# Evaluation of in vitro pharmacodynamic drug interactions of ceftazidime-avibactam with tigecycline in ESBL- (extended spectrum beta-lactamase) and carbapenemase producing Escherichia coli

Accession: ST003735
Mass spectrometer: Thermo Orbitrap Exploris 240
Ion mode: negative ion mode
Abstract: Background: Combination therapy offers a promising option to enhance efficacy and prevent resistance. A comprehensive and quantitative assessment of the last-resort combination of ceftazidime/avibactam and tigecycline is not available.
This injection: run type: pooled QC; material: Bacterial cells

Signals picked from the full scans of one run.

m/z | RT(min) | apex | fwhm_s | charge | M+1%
107.0365 | 18.59 | 9.6e4 | 9 | - | -
106.0412 | 18.60 | 1.5e6 | 4 | 1 | 5
156.9911 | 18.60 | 1.6e5 | 7 | - | -
145.0522 | 18.60 | 9.6e4 | 6 | - | -
132.0569 | 18.60 | 8.4e4 | 10 | - | -
65.0146 | 18.63 | 5.6e5 | 9 | - | -
83.0252 | 18.63 | 5.2e5 | 8 | - | -
155.0019 | 18.65 | 9.2e5 | 19 | - | -
116.9287 | 18.65 | 7.2e5 | 16 | - | -
73.0296 | 18.66 | 6.2e5 | 3 | - | -
146.9662 | 18.67 | 3.0e5 | 3 | - | -
169.8338 | 18.67 | 2.9e5 | 9 | - | -
106.0412 | 18.72 | 1.1e6 | 6 | - | -
171.0679 | 18.72 | 1.1e5 | 14 | - | -
163.0628 | 18.72 | 7.4e4 | 4 | - | -
61.0182 | 18.74 | 2.0e6 | 4 | - | -
167.8369 | 18.74 | 3.2e5 | 7 | - | -
141.0171 | 18.76 | 7.1e5 | 2 | - | -
61.0182 | 18.78 | 2.1e6 | 4 | - | -
167.8369 | 18.78 | 3.2e5 | 2 | - | -
141.0171 | 18.79 | 6.5e5 | 4 | - | -
83.0251 | 18.81 | 8.2e5 | 2 | - | -
145.0522 | 18.81 | 2.3e5 | 3 | - | -
107.0365 | 18.81 | 1.9e5 | 3 | - | -
132.0569 | 18.81 | 1.9e5 | 3 | - | -
107.0445 | 18.81 | 1.7e5 | 3 | - | -
130.0412 | 18.81 | 1.4e5 | 3 | - | -
131.0364 | 18.81 | 1.0e5 | 3 | - | -
148.0518 | 18.81 | 8.9e4 | 3 | - | -
133.0521 | 18.81 | 8.8e4 | 3 | - | -
105.0459 | 18.81 | 8.6e4 | 3 | - | -
186.0788 | 18.84 | 9.4e4 | 4 | - | -
61.0182 | 18.85 | 2.0e6 | 5 | - | -
83.0252 | 18.85 | 6.6e5 | 5 | - | -
141.0171 | 18.85 | 6.6e5 | 2 | - | -
169.8338 | 18.87 | 3.0e5 | 22 | - | -
171.8320 | 18.87 | 1.2e5 | 37 | - | -
61.0181 | 18.89 | 2.1e6 | 5 | - | -
141.0171 | 18.90 | 6.6e5 | 6 | - | -
83.0251 | 18.93 | 5.6e5 | 3 | - | -
171.0679 | 18.94 | 2.0e5 | 3 | - | -
163.0627 | 18.94 | 1.8e5 | 3 | - | -
85.0296 | 18.94 | 1.6e5 | 32 | - | -
157.0522 | 18.94 | 1.6e5 | 3 | - | -
132.0569 | 18.94 | 1.4e5 | 3 | - | -
145.0522 | 18.94 | 1.3e5 | 3 | - | -
186.0788 | 18.94 | 1.3e5 | 3 | - | -
159.0679 | 18.94 | 1.2e5 | 3 | - | -
130.0412 | 18.94 | 1.0e5 | 3 | - | -
107.0445 | 18.94 | 1.0e5 | 4 | - | -
198.0786 | 18.94 | 8.9e4 | 3 | - | -
133.0521 | 18.94 | 8.6e4 | 3 | - | -
173.0835 | 18.94 | 8.3e4 | 3 | - | -
189.0784 | 18.94 | 7.8e4 | 3 | - | -
175.0627 | 18.94 | 7.6e4 | 4 | - | -
172.0631 | 18.94 | 7.6e4 | 3 | - | -
148.0518 | 18.94 | 7.4e4 | 3 | - | -
61.0181 | 18.96 | 2.1e6 | 4 | - | -
155.0019 | 18.98 | 8.5e5 | 4 | - | -
83.0251 | 18.98 | 5.4e5 | 3 | - | -
171.8319 | 18.98 | 1.2e5 | 9 | - | -
116.9287 | 19.01 | 7.5e5 | 23 | - | -
61.0181 | 19.02 | 2.0e6 | 4 | - | -
65.0146 | 19.02 | 1.3e6 | 13 | - | -
83.0251 | 19.02 | 7.6e5 | 4 | - | -
61.0181 | 19.04 | 2.0e6 | 4 | - | -
73.0296 | 19.06 | 7.2e5 | 24 | - | -
66.0098 | 19.06 | 2.1e5 | 3 | - | -
61.0182 | 19.08 | 2.0e6 | 3 | - | -
141.0171 | 19.08 | 6.9e5 | 4 | - | -
189.0784 | 19.09 | 7.1e4 | 7 | - | -
83.0252 | 19.11 | 1.0e6 | 4 | - | -
186.0788 | 19.11 | 1.7e5 | 5 | - | -
132.0569 | 19.11 | 1.5e5 | 8 | - | -
107.0445 | 19.11 | 1.3e5 | 7 | - | -
198.0787 | 19.11 | 9.9e4 | 7 | - | -
175.0628 | 19.11 | 9.7e4 | 5 | - | -
213.0896 | 19.11 | 8.2e4 | 4 | - | -
225.0896 | 19.11 | 7.9e4 | 6 | - | -
210.0787 | 19.11 | 7.2e4 | 3 | - | -
61.0181 | 19.13 | 2.1e6 | 7 | - | -
155.0019 | 19.13 | 9.0e5 | 16 | - | -
66.0098 | 19.15 | 2.5e5 | 2 | - | -
90.0099 | 19.15 | 2.1e5 | 2 | - | -
131.0364 | 19.15 | 1.1e5 | 2 | - | -
107.0252 | 19.15 | 8.7e4 | 4 | - | -
83.0252 | 19.18 | 1.3e6 | 4 | 1 | 3
109.0409 | 19.18 | 5.8e5 | 4 | - | -
91.0303 | 19.18 | 4.7e5 | 4 | - | -
107.0364 | 19.18 | 4.7e5 | 3 | - | -
145.0522 | 19.18 | 3.4e5 | 3 | - | -
124.0518 | 19.18 | 3.2e5 | 3 | - | -
92.0255 | 19.18 | 2.8e5 | 4 | - | -
130.0412 | 19.18 | 2.2e5 | 4 | - | -
120.0569 | 19.18 | 2.1e5 | 4 | - | -
118.0412 | 19.18 | 2.0e5 | 3 | - | -
157.0522 | 19.18 | 1.9e5 | 4 | - | -
163.0628 | 19.18 | 1.8e5 | 4 | - | -
171.0679 | 19.18 | 1.8e5 | 4 | - | -
133.0522 | 19.18 | 1.7e5 | 4 | - | -
159.0679 | 19.18 | 1.6e5 | 4 | - | -
65.9986 | 19.18 | 1.5e5 | 5 | - | -
82.0299 | 19.18 | 1.5e5 | 4 | - | -
123.0566 | 19.18 | 1.3e5 | 3 | - | -
171.8320 | 19.18 | 1.3e5 | 10 | - | -
67.0302 | 19.18 | 1.3e5 | 9 | - | -
148.0518 | 19.18 | 1.2e5 | 5 | - | -
134.0362 | 19.18 | 1.2e5 | 4 | - | -
105.0460 | 19.18 | 1.2e5 | 4 | - | -
97.0408 | 19.18 | 1.2e5 | 4 | - | -
121.0521 | 19.18 | 1.2e5 | 5 | - | -
136.0518 | 19.18 | 1.2e5 | 4 | - | -
122.0361 | 19.18 | 1.1e5 | 5 | - | -
110.0361 | 19.18 | 1.1e5 | 8 | - | -
147.0678 | 19.18 | 1.0e5 | 4 | - | -
150.0675 | 19.18 | 9.8e4 | 5 | - | -
116.0256 | 19.18 | 9.8e4 | 5 | - | -
172.0632 | 19.18 | 9.5e4 | 4 | - | -
144.0569 | 19.18 | 9.2e4 | 4 | - | -
138.0675 | 19.18 | 9.2e4 | 3 | - | -
104.0255 | 19.18 | 7.9e4 | 3 | - | -
173.0836 | 19.18 | 7.5e4 | 4 | - | -
96.0568 | 19.18 | 7.3e4 | 3 | - | -
179.0384 | 19.19 | 2.0e5 | 56 | - | -
61.0182 | 19.21 | 2.2e6 | 3 | - | -
61.0182 | 19.22 | 1.9e6 | 4 | - | -
141.0171 | 19.22 | 6.4e5 | 9 | - | -
85.0296 | 19.23 | 2.1e5 | 9 | - | -
169.8338 | 19.24 | 3.6e5 | 18 | - | -
141.0171 | 19.28 | 6.3e5 | 7 | - | -
61.0181 | 19.30 | 2.1e6 | 8 | - | -
171.0679 | 19.30 | 3.1e5 | 3 | - | -
186.0788 | 19.30 | 2.2e5 | 3 | - | -
157.0522 | 19.30 | 2.0e5 | 6 | - | -
163.0628 | 19.30 | 1.9e5 | 4 | - | -
198.0787 | 19.30 | 1.5e5 | 3 | - | -
172.0631 | 19.30 | 1.2e5 | 3 | - | -
173.0835 | 19.30 | 1.2e5 | 6 | - | -
175.0627 | 19.30 | 1.1e5 | 3 | - | -
213.0897 | 19.30 | 1.1e5 | 4 | - | -
225.0897 | 19.30 | 1.1e5 | 4 | - | -
185.0836 | 19.30 | 9.5e4 | 4 | - | -
200.0944 | 19.30 | 9.2e4 | 6 | - | -
210.0787 | 19.30 | 9.1e4 | 6 | - | -
189.0784 | 19.30 | 9.0e4 | 9 | - | -
212.0944 | 19.30 | 8.6e4 | 4 | - | -
183.0678 | 19.30 | 8.5e4 | 7 | - | -
184.0631 | 19.30 | 8.1e4 | 4 | - | -
161.0835 | 19.30 | 7.9e4 | 3 | - | -
177.0784 | 19.30 | 7.3e4 | 4 | - | -
190.0737 | 19.30 | 7.0e4 | 4 | - | -
116.9287 | 19.34 | 6.8e5 | 6 | - | -
61.0182 | 19.35 | 2.0e6 | 2 | - | -
61.0181 | 19.36 | 1.9e6 | 4 | - | -
83.0252 | 19.36 | 7.9e5 | 7 | - | -
66.0098 | 19.36 | 1.3e5 | 3 | - | -
90.0099 | 19.36 | 7.1e4 | 3 | - | -
94.9807 | 19.37 | 4.5e5 | 50 | - | -
85.0296 | 19.37 | 2.3e5 | 8 | - | -
213.0896 | 19.37 | 9.6e4 | 6 | - | -
210.0787 | 19.37 | 7.1e4 | 6 | - | -
61.0182 | 19.38 | 2.1e6 | 2 | - | -
61.0183 | 19.40 | 2.0e6 | 3 | - | -
65.0146 | 19.42 | 1.3e6 | 6 | - | -
109.0408 | 19.42 | 4.5e5 | 2 | - | -
107.0364 | 19.42 | 3.7e5 | 2 | - | -
132.0569 | 19.42 | 2.4e5 | 2 | 1 | 6
145.0521 | 19.42 | 2.4e5 | 2 | - | -
92.0255 | 19.42 | 2.2e5 | 2 | - | -
124.0518 | 19.42 | 2.0e5 | 4 | - | -
120.0568 | 19.42 | 1.9e5 | 2 | - | -
163.0627 | 19.42 | 1.8e5 | 2 | - | -
118.0412 | 19.42 | 1.6e5 | 2 | - | -
130.0412 | 19.42 | 1.5e5 | 2 | - | -
159.0678 | 19.42 | 1.5e5 | 2 | - | -
133.0521 | 19.42 | 1.5e5 | 2 | - | -
131.0365 | 19.42 | 1.4e5 | 3 | - | -
67.0302 | 19.42 | 1.2e5 | 2 | - | -
121.0521 | 19.42 | 1.2e5 | 2 | - | -
82.0299 | 19.42 | 1.2e5 | 4 | - | -
148.0518 | 19.42 | 1.1e5 | 3 | - | -
134.0361 | 19.42 | 1.1e5 | 2 | - | -
136.0518 | 19.42 | 9.6e4 | 2 | - | -
110.0361 | 19.42 | 9.6e4 | 3 | - | -
138.0674 | 19.42 | 9.2e4 | 3 | - | -
147.0678 | 19.42 | 9.0e4 | 2 | - | -
150.0674 | 19.42 | 8.9e4 | 2 | - | -
105.0459 | 19.42 | 8.9e4 | 2 | - | -
123.0565 | 19.42 | 8.9e4 | 3 | - | -
134.0725 | 19.42 | 8.7e4 | 2 | - | -
65.9986 | 19.42 | 8.5e4 | 6 | - | -
122.0361 | 19.42 | 8.4e4 | 2 | - | -
66.0098 | 19.42 | 7.7e4 | 2 | - | -
144.0569 | 19.42 | 7.2e4 | 2 | - | -
107.0252 | 19.42 | 7.1e4 | 4 | - | -
155.0019 | 19.43 | 8.8e5 | 6 | - | -
73.0296 | 19.45 | 8.2e5 | 24 | - | -
61.0181 | 19.46 | 2.0e6 | 5 | - | -
171.8320 | 19.46 | 1.6e5 | 16 | - | -
169.8338 | 19.47 | 3.9e5 | 6 | - | -
167.8369 | 19.48 | 4.7e5 | 9 | - | -
83.0252 | 19.50 | 9.0e5 | 4 | - | -
109.0408 | 19.52 | 5.7e5 | 3 | - | -
91.0302 | 19.52 | 4.7e5 | 3 | - | -
107.0364 | 19.52 | 4.1e5 | 3 | - | -
145.0522 | 19.52 | 3.6e5 | 3 | - | -
132.0569 | 19.52 | 3.0e5 | 3 | - | -
107.0445 | 19.52 | 2.5e5 | 3 | - | -
130.0412 | 19.52 | 2.4e5 | 3 | - | -
124.0518 | 19.52 | 2.3e5 | 4 | - | -
120.0569 | 19.52 | 2.1e5 | 3 | - | -
118.0412 | 19.52 | 1.8e5 | 3 | - | -
82.0299 | 19.52 | 1.6e5 | 3 | - | -
159.0679 | 19.52 | 1.6e5 | 4 | - | -
133.0522 | 19.52 | 1.5e5 | 4 | - | -
105.0460 | 19.52 | 1.5e5 | 3 | - | -
131.0365 | 19.52 | 1.4e5 | 3 | - | -
148.0518 | 19.52 | 1.3e5 | 3 | - | -
121.0521 | 19.52 | 1.3e5 | 4 | - | -
123.0565 | 19.52 | 1.2e5 | 3 | - | -
65.9986 | 19.52 | 1.1e5 | 4 | - | -
136.0518 | 19.52 | 1.1e5 | 3 | - | -
147.0678 | 19.52 | 1.1e5 | 3 | - | -
134.0362 | 19.52 | 1.1e5 | 4 | - | -
110.0361 | 19.52 | 9.6e4 | 4 | - | -
144.0569 | 19.52 | 9.3e4 | 3 | - | -
150.0675 | 19.52 | 9.3e4 | 4 | - | -
116.0256 | 19.52 | 7.7e4 | 3 | - | -
138.0675 | 19.52 | 7.2e4 | 3 | - | -
92.0255 | 19.53 | 2.2e5 | 3 | - | -
186.0788 | 19.53 | 1.8e5 | 7 | 1 | 10
163.0628 | 19.53 | 1.8e5 | 4 | - | -
66.0098 | 19.53 | 1.4e5 | 3 | - | -
67.0302 | 19.53 | 1.4e5 | 4 | - | -
175.0627 | 19.53 | 1.0e5 | 3 | - | -
90.0098 | 19.53 | 1.0e5 | 3 | - | -
122.0361 | 19.53 | 9.4e4 | 4 | - | -
107.0252 | 19.53 | 7.0e4 | 3 | - | -
141.0171 | 19.54 | 6.6e5 | 5 | - | -
61.0182 | 19.57 | 2.0e6 | 4 | - | -
171.0679 | 19.58 | 3.2e5 | 4 | 1 | 12
157.0522 | 19.58 | 2.0e5 | 3 | - | -
198.0787 | 19.58 | 1.4e5 | 6 | 1 | 10
213.0896 | 19.58 | 1.3e5 | 5 | - | -
225.0897 | 19.58 | 1.0e5 | 4 | - | -
173.0835 | 19.58 | 1.0e5 | 7 | - | -
172.0631 | 19.58 | 1.0e5 | 7 | - | -
183.0678 | 19.58 | 8.6e4 | 6 | - | -
131.0365 | 19.58 | 8.5e4 | 2 | - | -
200.0944 | 19.58 | 8.4e4 | 3 | - | -
212.0944 | 19.58 | 8.2e4 | 8 | - | -
189.0785 | 19.58 | 7.6e4 | 3 | - | -
184.0631 | 19.58 | 7.2e4 | 3 | - | -
210.0787 | 19.59 | 1.0e5 | 7 | - | -
73.0296 | 19.60 | 8.2e5 | 2 | - | -
167.8369 | 19.60 | 4.5e5 | 9 | - | -
141.0171 | 19.61 | 6.4e5 | 8 | - | -
155.0020 | 19.62 | 8.5e5 | 5 | - | -
61.0183 | 19.63 | 2.1e6 | 3 | - | -
66.0099 | 19.63 | 1.5e5 | 3 | - | -
90.0099 | 19.63 | 1.1e5 | 3 | - | -
167.8369 | 19.64 | 4.6e5 | 9 | - | -
155.0020 | 19.66 | 9.0e5 | 2 | - | -
198.0788 | 19.66 | 1.2e5 | 4 | - | -
225.0898 | 19.66 | 9.0e4 | 4 | - | -
213.0897 | 19.66 | 8.8e4 | 4 | - | -
212.0945 | 19.66 | 8.6e4 | 4 | - | -
109.0409 | 19.67 | 5.8e5 | 3 | - | -
91.0303 | 19.67 | 4.9e5 | 3 | 1 | 4
107.0365 | 19.67 | 4.5e5 | 3 | - | -
145.0522 | 19.67 | 3.7e5 | 3 | - | -
132.0569 | 19.67 | 3.1e5 | 3 | - | -
124.0518 | 19.67 | 2.7e5 | 3 | - | -
107.0446 | 19.67 | 2.7e5 | 3 | - | -
171.0679 | 19.67 | 2.6e5 | 3 | - | -
130.0413 | 19.67 | 2.6e5 | 3 | - | -
92.0255 | 19.67 | 2.4e5 | 3 | - | -
157.0522 | 19.67 | 2.1e5 | 3 | - | -
120.0569 | 19.67 | 2.1e5 | 3 | - | -
179.0384 | 19.67 | 2.1e5 | 28 | - | -
163.0628 | 19.67 | 1.9e5 | 3 | - | -
159.0679 | 19.67 | 1.9e5 | 3 | - | -
133.0522 | 19.67 | 1.9e5 | 3 | - | -
186.0788 | 19.67 | 1.9e5 | 3 | - | -
118.0413 | 19.67 | 1.8e5 | 3 | - | -
131.0365 | 19.67 | 1.7e5 | 3 | - | -
148.0519 | 19.67 | 1.6e5 | 3 | - | -
105.0460 | 19.67 | 1.6e5 | 3 | - | -
65.9986 | 19.67 | 1.4e5 | 3 | - | -
123.0566 | 19.67 | 1.4e5 | 3 | - | -
97.0409 | 19.67 | 1.4e5 | 3 | - | -
136.0518 | 19.67 | 1.3e5 | 3 | - | -
134.0362 | 19.67 | 1.3e5 | 3 | - | -
147.0679 | 19.67 | 1.2e5 | 3 | - | -
116.0256 | 19.67 | 1.1e5 | 3 | - | -
121.0522 | 19.67 | 1.1e5 | 3 | - | -
122.0362 | 19.67 | 1.1e5 | 3 | - | -
150.0675 | 19.67 | 1.0e5 | 3 | - | -
172.0632 | 19.67 | 9.7e4 | 3 | - | -
173.0836 | 19.67 | 9.3e4 | 3 | - | -
110.0362 | 19.67 | 9.3e4 | 3 | - | -
144.0570 | 19.67 | 8.8e4 | 3 | - | -
177.0784 | 19.67 | 8.4e4 | 4 | - | -
138.0675 | 19.67 | 8.4e4 | 3 | - | -
90.0099 | 19.67 | 8.3e4 | 3 | - | -
96.0569 | 19.67 | 8.1e4 | 4 | - | -
104.0256 | 19.67 | 8.0e4 | 4 | - | -
60.0174 | 19.67 | 8.0e4 | 4 | - | -
146.0726 | 19.67 | 7.6e4 | 4 | - | -
134.0726 | 19.67 | 7.4e4 | 4 | - | -
107.0252 | 19.67 | 7.0e4 | 3 | - | -
65.0146 | 19.73 | 1.8e6 | 12 | - | -
155.0020 | 19.73 | 8.8e5 | 4 | - | -
66.0099 | 19.73 | 1.3e5 | 2 | - | -
90.0099 | 19.73 | 1.1e5 | 4 | - | -
167.8370 | 19.74 | 4.2e5 | 7 | - | -
107.0365 | 19.74 | 4.0e5 | 3 | - | -
105.0460 | 19.74 | 1.4e5 | 3 | - | -
194.9093 | 19.74 | 7.2e4 | 4 | - | -
141.0171 | 19.76 | 6.5e5 | 4 | - | -
171.0679 | 19.79 | 6.0e5 | 2 | 1 | 10
186.0788 | 19.79 | 4.2e5 | 2 | 1 | 13
159.0679 | 19.79 | 3.3e5 | 2 | - | -
213.0897 | 19.79 | 3.0e5 | 2 | - | -
198.0788 | 19.79 | 2.8e5 | 2 | - | -
172.0632 | 19.79 | 2.4e5 | 2 | - | -
225.0897 | 19.79 | 2.3e5 | 2 | - | -
173.0836 | 19.79 | 2.1e5 | 2 | - | -
210.0788 | 19.79 | 2.1e5 | 2 | - | -
189.0785 | 19.79 | 1.9e5 | 2 | - | -
183.0679 | 19.79 | 1.8e5 | 2 | - | -
185.0836 | 19.79 | 1.8e5 | 2 | - | -
184.0632 | 19.79 | 1.8e5 | 2 | - | -
175.0628 | 19.79 | 1.7e5 | 2 | - | -
200.0945 | 19.79 | 1.6e5 | 2 | - | -
237.0897 | 19.79 | 1.6e5 | 4 | - | -
212.0945 | 19.79 | 1.5e5 | 2 | - | -
187.0628 | 19.79 | 1.4e5 | 2 | - | -
216.0893 | 19.79 | 1.3e5 | 2 | - | -
239.1054 | 19.79 | 1.3e5 | 2 | - | -
196.0631 | 19.79 | 1.2e5 | 2 | - | -
214.0737 | 19.79 | 1.2e5 | 4 | - | -
188.0945 | 19.79 | 1.2e5 | 3 | - | -
252.1006 | 19.79 | 1.1e5 | 4 | - | -
190.0737 | 19.79 | 1.1e5 | 4 | - | -
211.0741 | 19.79 | 1.1e5 | 2 | - | -
202.0737 | 19.79 | 1.1e5 | 2 | - | -
156.0570 | 19.79 | 9.8e4 | 2 | - | -
251.1053 | 19.79 | 9.8e4 | 4 | - | -
228.0894 | 19.79 | 9.6e4 | 2 | - | -
169.0523 | 19.79 | 9.2e4 | 2 | - | -
224.0944 | 19.79 | 9.0e4 | 4 | - | -
264.1005 | 19.79 | 8.6e4 | 4 | - | -
174.0788 | 19.79 | 8.0e4 | 2 | - | -
227.1054 | 19.79 | 7.9e4 | 4 | - | -
201.0785 | 19.79 | 7.0e4 | 4 | - | -
107.0446 | 19.84 | 1.7e5 | 2 | - | -
61.0182 | 19.86 | 2.0e6 | 5 | - | -
141.0171 | 19.86 | 6.3e5 | 12 | - | -
65.0146 | 19.89 | 1.0e6 | 6 | - | -
145.0522 | 19.89 | 2.8e5 | 3 | - | -
131.0365 | 19.89 | 1.3e5 | 5 | - | -
83.0252 | 19.91 | 7.2e5 | 3 | - | -
65.0146 | 19.94 | 9.5e5 | 3 | - | -
61.0182 | 19.96 | 2.1e6 | 3 | - | -
61.9891 | 19.97 | 7.2e4 | 4 | - | -
